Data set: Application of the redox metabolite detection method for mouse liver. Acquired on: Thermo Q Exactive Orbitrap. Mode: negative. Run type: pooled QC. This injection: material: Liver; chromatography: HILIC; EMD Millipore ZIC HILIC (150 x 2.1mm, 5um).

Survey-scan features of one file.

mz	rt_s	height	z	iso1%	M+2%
143.108	130	1.1e6	-	-	-
409.237	130	2.0e5	1	23	-
94.981	133	2.7e6	-	-	-
115.076	134	4.1e5	-	-	-
514.284	136	5.6e5	1	31	4
89.024	139	3.3e5	-	-	-
94.981	143	2.7e6	-	-	-
172.098	145	3.5e5	-	-	-
120.999	145	2.9e5	1	6	-
112.986	145	2.5e5	-	-	-
148.994	146	9.2e5	-	-	-
115.076	146	5.3e5	-	-	-
414.097	146	4.5e5	1	18	31
121.030	146	4.3e5	-	-	-
155.986	146	4.3e5	-	-	-
309.101	146	2.0e5	1	14	-
91.022	151	6.2e5	-	-	-
172.991	152	1.8e5	-	-	-
135.971	154	8.2e5	1	3	-
93.035	157	1.6e5	-	-	-
121.029	161	4.1e5	-	-	-
120.999	163	3.1e5	-	-	-
166.054	167	2.4e5	-	-	-
121.029	170	4.1e5	-	-	-
178.992	180	1.6e6	1	9	-
157.014	180	3.9e5	-	-	-
115.076	181	4.2e5	-	-	-
121.030	183	4.1e5	-	-	-
115.076	186	4.0e5	-	-	-
100.986	187	2.4e5	-	-	-
121.030	190	4.1e5	-	-	-
121.041	193	3.9e5	1	6	-
414.097	193	1.5e5	-	-	-
144.067	198	2.4e5	-	-	-
135.971	199	8.3e5	-	-	-
134.047	201	1.9e5	-	-	-
120.999	202	2.8e5	-	-	-
222.982	202	2.3e5	-	-	-
183.067	204	3.7e5	-	-	-
184.961	205	1.1e6	-	-	-
154.963	205	4.5e5	1	7	-
126.968	205	1.6e5	-	-	-
138.986	207	4.4e5	-	-	-
426.938	208	6.2e6	1	16	12
292.965	208	2.1e5	-	-	-
122.991	208	3.9e5	-	-	-
228.951	208	2.6e5	-	-	-
87.045	210	2.1e5	-	-	-
89.024	211	3.4e5	-	-	-
456.941	211	1.6e5	1	23	-
94.981	213	3.0e6	-	-	-
139.989	213	2.7e5	-	-	-
153.992	213	2.1e5	-	-	-
154.985	214	2.3e5	-	-	-
185.009	216	8.4e5	-	-	-
394.931	217	2.7e5	-	-	-
122.991	220	2.2e6	-	-	-
93.035	220	1.9e5	-	-	-
153.993	222	7.0e5	-	-	-
197.977	222	1.8e5	-	-	-
661.122	223	2.5e5	-	-	-
101.061	223	2.5e5	-	-	-
416.947	225	7.3e5	-	-	-
172.023	225	7.1e5	-	-	-
121.030	225	4.6e5	-	-	-
216.979	225	4.4e5	-	-	-
813.926	225	3.6e5	1	67	-
123.994	225	3.1e5	-	-	-
189.979	225	1.9e5	-	-	-
262.988	225	1.8e5	-	-	-
307.004	225	1.7e5	-	-	-
394.965	226	2.3e8	1	16	8
790.942	226	1.3e7	1	36	24
307.989	226	3.1e6	-	-	-
261.980	226	1.8e6	-	-	-
257.996	226	1.5e6	1	10	-
153.992	226	1.1e6	-	-	-
155.993	226	8.0e5	-	-	-
321.985	226	5.9e5	-	-	-
87.885	226	4.2e5	-	-	-
398.956	226	4.2e5	1	30	-
98.743	226	4.1e5	-	-	-
215.995	226	4.0e5	-	-	-
177.979	226	3.8e5	-	-	-
87.883	226	3.1e5	-	-	-
232.993	226	2.7e5	-	-	-
229.958	226	2.7e5	-	-	-
129.092	226	2.7e5	-	-	-
214.987	226	2.7e5	-	-	-
134.007	226	2.1e5	-	-	-
115.040	226	2.1e5	-	-	-
234.969	226	1.7e5	-	-	-
87.996	226	1.6e5	-	-	-
123.986	226	1.5e5	-	-	-
229.975	226	1.5e5	-	-	-
352.981	226	1.5e5	-	-	-
284.268	226	1.4e5	-	-	-
110.991	227	3.4e6	-	-	-
227.005	227	1.3e6	-	-	-
242.982	227	1.3e6	1	11	-
217.987	227	5.2e5	-	-	-
171.015	227	3.2e5	-	-	-
175.010	227	2.8e5	-	-	-
258.004	227	2.7e5	-	-	-
277.995	227	2.6e5	-	-	-
286.971	227	1.6e5	-	-	-
229.016	227	1.5e5	-	-	-
275.979	229	4.8e6	-	-	-
273.976	229	4.7e6	1	15	10
122.991	229	3.9e6	-	-	-
303.975	229	3.6e6	1	14	10
196.979	229	2.4e6	-	-	-
213.992	229	1.0e6	-	-	-
154.985	229	8.0e5	-	-	-
203.995	229	5.6e5	-	-	-
277.975	229	4.7e5	-	-	-
394.931	229	4.3e5	-	-	-
162.002	229	3.7e5	-	-	-
261.996	229	3.4e5	-	-	-
531.943	229	3.3e5	-	-	-
202.987	229	2.2e5	-	-	-
225.997	229	2.1e5	-	-	-
228.996	229	2.0e5	-	-	-
105.020	229	1.8e5	-	-	-
257.981	230	2.4e8	1	14	9
229.987	230	2.3e7	-	-	-
138.986	230	3.2e7	1	7	5
153.997	230	1.8e7	1	7	-
152.989	230	1.8e7	-	-	-
169.992	230	1.1e7	1	7	-
197.987	230	1.0e7	1	8	-
350.975	230	7.9e6	1	14	7
231.982	230	2.3e6	1	14	39
138.020	230	1.7e6	-	-	-
232.974	230	1.6e6	-	-	-
228.013	230	1.1e6	-	-	-
205.987	230	1.1e6	-	-	-
107.991	230	1.0e6	-	-	-
124.994	230	6.9e5	-	-	-
244.973	230	5.6e5	-	-	-
193.008	230	5.3e5	-	-	-
204.979	230	5.0e5	-	-	-
151.981	230	5.0e5	-	-	-
394.923	230	3.5e5	-	-	-
228.979	230	3.2e5	-	-	-
168.984	230	3.2e5	-	-	-
124.987	230	2.8e5	-	-	-
123.999	230	2.7e5	-	-	-
174.002	230	2.7e5	-	-	-
259.970	230	2.6e5	-	-	-
185.969	230	2.5e5	-	-	-
301.011	230	2.5e5	-	-	-
168.046	230	1.8e5	-	-	-
306.985	232	2.4e7	-	-	-
231.990	232	2.0e6	-	-	-
308.981	232	2.5e6	1	12	-
260.992	232	2.2e6	-	-	-
199.010	232	1.4e6	-	-	-
812.923	232	1.0e6	-	-	-
394.944	232	9.3e5	-	-	-
276.987	232	8.4e5	-	-	-
230.981	232	5.6e5	-	-	-
398.968	232	5.0e5	-	-	-
115.076	232	4.9e5	-	-	-
135.986	232	4.5e5	-	-	-
261.973	232	3.9e5	-	-	-
201.992	232	3.9e5	-	-	-
201.002	232	2.7e5	-	-	-
276.982	232	2.7e5	-	-	-
256.974	232	2.3e5	-	-	-
372.957	232	1.7e5	-	-	-
123.986	232	1.6e5	-	-	-
214.995	232	1.5e5	-	-	-
230.990	233	2.9e6	-	-	-
200.018	233	1.7e6	1	15	-
793.941	233	9.5e5	1	37	-
257.963	233	5.5e5	-	-	-
245.982	233	5.1e5	-	-	-
199.983	233	4.5e5	-	-	-
106.996	233	3.1e5	-	-	-
111.994	233	2.6e5	-	-	-
164.989	233	2.6e5	-	-	-
262.983	233	2.3e5	-	-	-
721.160	233	2.3e5	-	-	-
133.087	233	2.1e5	-	-	-
259.963	233	1.6e5	-	-	-
257.993	235	1.4e6	-	-	-
171.988	235	5.7e5	-	-	-
139.985	235	2.3e5	-	-	-
226.009	235	2.3e5	-	-	-
258.008	235	1.9e5	-	-	-
80.965	236	1.7e5	-	-	-
395.008	238	2.1e5	-	-	-
267.233	239	1.9e5	-	-	-
103.040	241	2.3e5	-	-	-
135.971	242	7.0e5	-	-	-
89.024	242	3.6e5	-	-	-
75.009	242	1.5e5	-	-	-
93.035	245	2.0e5	-	-	-
151.040	245	1.6e5	-	-	-
